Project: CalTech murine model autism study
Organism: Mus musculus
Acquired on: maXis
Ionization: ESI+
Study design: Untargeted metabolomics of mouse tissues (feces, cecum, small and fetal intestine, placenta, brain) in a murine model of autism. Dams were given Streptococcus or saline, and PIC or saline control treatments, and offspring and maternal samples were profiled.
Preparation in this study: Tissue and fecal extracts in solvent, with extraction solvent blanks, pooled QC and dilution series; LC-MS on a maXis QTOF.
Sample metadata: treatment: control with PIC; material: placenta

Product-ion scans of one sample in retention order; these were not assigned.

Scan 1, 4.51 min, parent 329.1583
{"mz": [329.1582,187.9966,247.0385,129.0984,268.1120,327.1530,256.0312,314.1739,164.0267,301.9586,195.0913,281.1068,156.0784,303.1345,327.1263,235.0705,313.0847,196.0446,254.9609,241.0419,277.8216,286.1505], "intensity": [100,11,8,6,6,6,6,5,5,5,4,4,4,4,4,4,4,4,4,4,4,4]}

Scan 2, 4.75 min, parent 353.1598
{"mz": [353.1606,271.0634,184.0596,161.0792,146.0289,251.1819,123.1135,351.2152,129.0747,351.1062,217.1194,250.9226,333.1988,177.0724,187.0049,79.0752,310.9422,350.8272,95.0488,177.0458,223.0428,281.1343], "intensity": [100,13,10,9,9,8,7,7,7,7,6,6,6,6,6,5,5,5,5,5,5,5]}

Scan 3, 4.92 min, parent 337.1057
{"mz": [337.1072,225.0739,195.0833,199.0904,304.1339,215.9748,235.9830,255.0193,222.8919,247.0649,319.1270,123.1178,306.9659,116.9880,175.0708,235.0914,276.9809,109.1016,243.0957,266.1151,287.0101,293.0486], "intensity": [100,16,12,12,12,11,11,11,10,10,10,10,10,9,8,8,8,7,7,7,6,6]}

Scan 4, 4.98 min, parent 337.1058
{"mz": [337.1031,199.0708,251.0611,291.1450,139.0291,145.1045,268.9944,184.0768,254.9982,300.1759,89.0652,331.2233,333.1546,136.1180,234.1077,140.0678,300.9896,178.0149,225.0790,335.2144,151.1011,263.0966], "intensity": [100,12,11,11,10,10,10,10,9,9,9,9,9,9,9,8,8,8,8,8,7,7]}

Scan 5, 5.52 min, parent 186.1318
{"mz": [181.1264,163.1181,186.1317,114.9731,137.0608,107.0570,127.1049,180.0204,179.9729,112.9934,137.0097,181.0813,157.9900,163.0075,125.9537,127.0285,182.1273,183.0208,99.0645,97.0472,145.0979,164.1183], "intensity": [100,81,66,42,18,17,16,16,15,13,13,13,13,13,12,12,12,12,12,10,10,10]}

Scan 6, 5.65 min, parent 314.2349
{"mz": [314.2364,240.0888,297.1251,227.1186,255.1144,149.0622,85.0294,256.1211,241.0957,287.1506,210.0991,211.0881,269.1327,267.0635,305.1342,270.1236,255.9811,182.0939,213.0957,168.9646,199.1182,219.9908], "intensity": [100,67,50,43,29,24,23,20,20,14,12,11,10,10,10,9,7,7,7,7,7,7]}

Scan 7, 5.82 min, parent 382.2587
{"mz": [382.2620,161.1355,85.0277,267.0585,137.1258,303.8774,113.0597,162.1212,339.1006,162.1390,145.0528,141.0766,211.0170,125.0965,133.1033,134.1053,203.0875,115.0377,240.9655,308.0231,318.0505,380.2301], "intensity": [100,19,10,8,7,7,7,6,6,6,6,6,6,6,6,6,6,5,5,5,5,5]}

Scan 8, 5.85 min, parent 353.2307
{"mz": [353.2296,245.0832,351.1778,151.0757,291.1442,151.1103,203.1080,297.0670,249.1677,298.1055,219.9372,262.9968,117.0722,182.2090,193.1243,162.1017,226.0757,289.9462,335.2287,306.1912,321.9196,256.9391], "intensity": [100,12,9,8,8,6,6,6,6,6,5,5,5,5,5,5,5,5,5,5,5,4]}

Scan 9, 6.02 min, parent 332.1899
{"mz": [332.1877,230.1229,97.0670,315.1553,275.0890,309.0940,212.1151,270.8416,207.0034,149.0568,288.1194,119.0663,209.0541,155.0870,284.9353,117.0715,169.0679,131.0185,137.1371,258.9685,151.0348,168.0912], "intensity": [100,23,21,15,13,13,12,12,11,10,10,9,9,9,9,9,9,8,8,8,8,8]}

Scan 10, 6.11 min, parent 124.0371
{"mz": [80.0490], "intensity": [100]}

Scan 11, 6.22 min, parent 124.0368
{"mz": [124.0396,84.9639,82.0277], "intensity": [100,28,24]}

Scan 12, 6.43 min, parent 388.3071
{"mz": [388.3035,386.2911,85.0302,311.2223,157.0124,121.1038,83.0900,95.0865,286.2671,97.1069,113.0634,210.1941,277.9870,300.1967,245.1204,273.1219,341.0759,386.1392,81.0736,144.0976,227.2005,294.8670], "intensity": [100,37,16,10,6,5,4,4,4,3,3,3,3,3,3,3,3,3,3,3,3,3]}

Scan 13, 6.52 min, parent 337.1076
{"mz": [337.1067,335.2721,183.0125,169.0192,268.0428,302.2109,241.0563,291.1400,83.0847,324.0755,327.1332,302.9322,320.7004,119.0504,206.1621,331.2181,118.9224,133.0886,230.1418,335.2277], "intensity": [100,22,13,11,10,10,9,9,9,9,9,8,8,7,7,7,6,6,4,4]}

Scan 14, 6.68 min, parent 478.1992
{"mz": [478.1961,450.1996,297.1233,460.1645,451.2047,439.4901,168.0778,365.2031,285.1309,461.1826,328.2270,360.0228,381.9198,452.1857,242.1087,271.1100,351.1858,387.1626,439.3496,344.1417,332.1518,332.1811], "intensity": [100,15,15,6,6,5,5,4,4,4,4,4,4,4,3,3,3,3,3,3,3,3]}

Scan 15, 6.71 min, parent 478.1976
{"mz": [478.1968,450.2044,297.1220,444.4879,343.1371,425.9386,227.1166,185.0679,281.0914,198.1128,385.0486,419.2046,460.1905,320.1628,330.1724,184.0751,315.1796,357.1160,360.1526,180.9615,352.0107,367.0244], "intensity": [100,35,23,15,15,15,14,13,13,12,12,12,12,12,12,11,11,11,11,11,11,11]}

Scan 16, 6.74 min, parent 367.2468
{"mz": [367.2484,365.1457,365.2448,295.1528,277.2126,135.1001,287.9203,114.0990,202.9606,245.1955,248.0514,257.1259,351.2555,279.0763,76.0816,140.1412,296.1491,308.9886,317.2133,365.0111,284.9353,222.0011], "intensity": [100,27,23,20,14,13,13,12,11,11,11,11,10,9,9,9,9,9,9,9,8,8]}

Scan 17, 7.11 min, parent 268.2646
{"mz": [268.2625,217.0755,215.0099,250.9587,239.2421,244.9668,83.0698,258.1280,100.0776,152.9422,220.9631,251.1880,176.1442,235.1714,101.0769,137.0457,249.1805,181.1175,237.1122,194.8746,141.0260,157.1012], "intensity": [100,10,7,7,7,7,6,6,6,6,6,6,5,5,5,5,5,5,5,4,4,4]}

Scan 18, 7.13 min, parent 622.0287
{"mz": [622.0270,540.0089,562.0889,212.9141,393.9643,173.1272,485.1380,285.9577,401.1978,541.7806,351.9480,498.8768,602.2676,289.9451,246.9193,618.0506,512.0090,491.6514,619.4116,285.2338,390.0164,475.9837], "intensity": [100,13,5,5,5,4,4,3,3,3,3,3,3,3,3,3,3,3,3,3,3,3]}

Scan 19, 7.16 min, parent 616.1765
{"mz": [616.1760,557.1615,498.1494,558.1669,499.1579,614.1835,497.1495,500.1685,559.1645,557.0626,469.1109,496.1583,484.1357,468.1078,495.1478,542.9603,614.0822,159.0818,483.1226,614.1368,487.1277,298.0892], "intensity": [100,33,19,15,4,4,3,3,3,2,2,2,2,2,2,2,2,1,1,1,1,1]}

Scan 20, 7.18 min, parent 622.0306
{"mz": [622.0286,619.4063,285.9544,619.1995,212.9140,282.2811,351.9632,484.8239,523.3108,618.1810,620.1989,185.9784,491.0611,230.9150,494.2995,620.3870,302.1013,198.1276,438.5361,206.9701,471.0072,505.1199], "intensity": [100,8,7,6,6,5,5,4,4,4,4,4,3,3,3,3,3,3,3,3,3,3]}

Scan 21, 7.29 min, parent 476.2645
{"mz": [119.0864,415.2138,476.2635,135.0810,416.2178,281.1376,120.0859,386.1577,147.0670,249.1654,136.0822,397.2023,367.1503,409.0773,282.0478,282.1467,233.0651,81.0329,119.8432,402.9988,419.0753,289.1115], "intensity": [100,66,31,26,21,10,6,6,5,5,5,4,4,4,4,3,3,3,3,3,3,3]}

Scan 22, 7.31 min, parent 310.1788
{"mz": [310.1805,295.2239,89.9917,93.0483,254.1326,262.0352,287.9673,195.9566,255.9955,217.0687,255.1832,120.0904,162.1268,224.9476,229.0478,294.2765,300.1055,219.1441,256.1043,275.1963,173.1070,184.0651], "intensity": [100,15,11,10,9,8,8,8,8,7,7,7,7,7,7,7,7,6,6,6,6,6]}

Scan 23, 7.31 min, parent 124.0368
{"mz": [124.0405,78.0336,106.0298,80.0491], "intensity": [100,66,39,33]}

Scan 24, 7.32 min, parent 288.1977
{"mz": [288.1997,286.2755,268.2664,232.1716,125.0963,146.1040,168.1531,273.8684,166.9761,239.0945,205.0193,167.1438,109.0994,160.0805,218.1622,154.0779,201.1500,205.0007,251.0035,88.0325,151.1125,172.1114], "intensity": [100,18,12,10,9,8,7,7,7,6,6,6,6,5,5,5,5,5,5,5,5,5]}

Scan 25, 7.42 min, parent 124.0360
{"mz": [84.9612,102.9703], "intensity": [100,42]}

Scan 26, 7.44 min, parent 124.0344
{"mz": [123.0555,124.0597,124.0403,124.0871,122.8699], "intensity": [100,16,11,4,3]}

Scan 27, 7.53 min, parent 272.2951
{"mz": [272.2967,182.8823,134.9958,105.0205,116.9678,135.0844,211.1707,187.0961,81.0696,131.0047,95.0790,212.0126,167.0143,171.8909,238.9810,159.9633,258.1441,261.1146,205.0840,206.0645,117.9617,185.0138], "intensity": [100,12,11,11,9,9,9,8,8,8,8,8,7,7,7,7,7,7,6,6,6,6]}

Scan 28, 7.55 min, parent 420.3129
{"mz": [420.3091,85.0301,95.0848,80.0614,279.0764,276.0854,144.1026,150.0994,373.9721,381.3254,398.6868,339.1105,205.9973,412.6818,179.0059,239.0046,246.9554,137.0797,149.1192,249.0892,318.9914,304.0423], "intensity": [100,15,8,7,6,5,5,5,5,5,5,5,5,5,4,4,4,4,4,4,4,4]}

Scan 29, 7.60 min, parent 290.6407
{"mz": [216.9804,198.9772,184.0735,169.0388,247.0534,154.9403,91.0511,167.0245,131.0038,104.1081,241.0883,257.0141,139.0305,175.1441,240.0315,147.1129,221.1082,258.0519,105.0678,117.0726,173.0469,181.9761], "intensity": [100,90,81,77,73,71,67,65,63,60,60,60,56,54,54,52,52,52,50,50,50,50]}

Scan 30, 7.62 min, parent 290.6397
{"mz": [184.0745,104.1049,216.9785,190.9658,154.9407,282.2795,136.9343,156.0464,87.0483,177.0445,142.0729,184.0479,252.0868,135.0846,181.9632,87.0981,118.9238,134.9887,106.0771,129.0732,143.1059,192.9857], "intensity": [100,83,54,37,37,35,28,26,25,25,24,23,22,22,21,20,20,20,19,19,19,19]}
